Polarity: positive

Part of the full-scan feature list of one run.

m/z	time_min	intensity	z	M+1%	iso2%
685.633	16.02	2.3e1	-	-	-
705.690	16.02	2.1e1	-	-	-
547.504	16.02	2.1e1	-	-	-
707.500	16.02	1.3e1	-	-	-
686.662	16.02	3.0e1	-	-	-
542.563	16.02	2.8e1	-	-	-
643.592	16.02	2.7e1	-	-	-
480.447	16.02	1.8e1	-	-	-
142.996	16.02	1.7e1	-	-	-
487.371	16.02	1.5e1	-	-	-
716.217	16.02	1.5e1	-	-	-
406.329	16.03	5.7e1	-	-	-
565.552	16.03	4.2e1	-	-	-
609.606	16.03	4.1e1	-	-	-
539.529	16.03	3.3e1	-	-	-
523.507	16.03	2.8e1	-	-	-
313.238	16.03	2.5e1	-	-	-
293.289	16.03	2.2e1	-	-	-
413.272	16.04	1.8e1	-	-	-
741.677	16.04	1.5e1	-	-	-
646.624	16.05	4.7e1	-	-	-
563.538	16.05	3.8e1	-	-	-
567.580	16.05	3.6e1	-	-	-
694.711	16.05	2.7e1	-	-	-
679.683	16.05	2.6e1	-	-	-
601.554	16.05	2.6e1	-	-	-
927.256	16.05	2.1e1	1	76	-
354.369	16.05	2.1e1	-	-	-
734.726	16.05	1.7e1	-	-	-
591.570	16.06	4.8e1	-	-	-
660.637	16.06	4.6e1	-	-	-
141.988	16.06	3.7e1	-	-	-
603.563	16.06	3.5e1	-	-	-
577.550	16.06	3.2e1	-	-	-
510.507	16.06	3.1e1	-	-	-
385.297	16.06	2.9e1	-	-	-
689.676	16.06	2.6e1	-	-	-
339.352	16.06	2.6e1	-	-	-
706.719	16.06	2.6e1	-	-	-
391.298	16.06	2.0e1	-	-	-
